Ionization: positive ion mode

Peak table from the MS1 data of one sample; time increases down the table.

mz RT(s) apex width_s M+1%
472.382 1011 5.8e1 5 -
558.484 1011 1.6e2 8 -
452.409 1011 1.5e2 33 -
610.612 1011 1.4e2 15 -
631.588 1011 1.1e2 5 -
555.448 1011 1.1e2 16 -
678.674 1011 1.0e2 5 -
474.394 1011 8.7e1 7 -
616.465 1011 8.6e1 7 -
745.569 1011 7.0e1 3 -
718.708 1011 6.2e1 9 -
663.463 1011 6.1e1 9 -
770.657 1011 5.6e1 6 -
498.395 1012 1.4e2 13 -
448.376 1012 9.5e1 8 -
486.398 1012 8.3e1 11 -
540.156 1012 8.0e1 6 -
550.180 1012 7.6e1 5 50
217.109 1012 6.5e1 10 -
385.281 1012 4.5e1 5 -
442.428 1012 4.3e1 3 -
557.093 1012 3.7e1 3 -
561.500 1012 1.6e2 8 -
587.515 1012 1.3e2 3 -
599.510 1012 1.2e2 7 -
597.485 1012 8.7e1 9 -
497.484 1012 8.4e1 6 -
716.695 1012 7.1e1 8 -
533.373 1012 6.8e1 4 -
457.360 1012 6.6e1 5 -
512.515 1013 1.5e2 7 -
452.414 1013 1.4e2 6 -
744.572 1013 8.3e1 4 -
352.306 1013 4.9e1 15 -
679.574 1013 4.5e1 4 -
703.683 1013 4.1e1 5 -
530.461 1013 1.6e2 9 -
526.530 1013 1.5e2 7 -
540.435 1013 9.0e1 5 -
611.630 1013 5.8e1 5 -
406.341 1013 5.6e1 5 -
577.383 1013 4.2e1 5 -
418.331 1013 4.2e1 3 -
396.337 1014 1.6e2 32 -
568.476 1014 1.2e2 8 -
690.673 1014 1.1e2 11 -
688.660 1014 1.0e2 3 -
661.640 1014 8.2e1 9 -
489.338 1014 7.2e1 4 -
581.464 1014 6.7e1 5 -
724.632 1014 6.7e1 6 -
582.477 1014 6.6e1 5 -
688.525 1014 5.4e1 2 -
707.697 1014 4.0e1 2 -
589.526 1014 1.6e2 5 -
525.503 1014 1.6e2 11 -
626.540 1014 1.3e2 6 -
610.175 1014 1.3e2 2 -
477.407 1014 1.3e2 6 -
655.559 1014 1.1e2 5 -
453.410 1014 1.1e2 25 -
638.648 1014 1.1e2 6 -
448.383 1014 9.9e1 10 -
692.694 1014 7.7e1 4 -
529.431 1015 1.5e2 4 -
629.553 1015 1.4e2 11 -
519.462 1015 1.3e2 7 -
635.616 1015 1.2e2 6 -
380.323 1015 1.0e2 26 -
413.279 1015 8.9e1 14 -
555.565 1015 8.3e1 11 -
761.595 1015 5.0e1 8 -
444.356 1015 4.5e1 7 -
657.559 1015 1.4e2 3 -
654.583 1015 1.1e2 5 -
395.334 1015 7.5e1 7 -
456.438 1015 7.4e1 6 -
720.700 1015 5.5e1 3 -
500.513 1015 5.3e1 11 -
660.631 1016 1.6e2 9 -
651.535 1016 9.9e1 9 -
611.532 1016 9.6e1 5 -
367.313 1016 7.3e1 13 -
650.533 1016 1.1e2 5 -
595.491 1016 9.7e1 3 -
596.495 1016 9.7e1 4 -
556.577 1016 6.1e1 5 -
684.588 1017 1.4e2 5 -
424.372 1017 1.4e2 17 -
680.653 1017 1.2e2 4 -
789.459 1017 1.2e2 2 -
688.652 1017 1.2e2 4 -
760.213 1017 1.1e2 13 56
610.183 1017 9.9e1 19 -
710.627 1017 9.0e1 8 -
594.491 1017 8.9e1 4 -
540.447 1017 8.7e1 5 -
541.554 1017 8.5e1 7 -
834.611 1017 6.9e1 5 -
397.338 1017 6.7e1 7 -
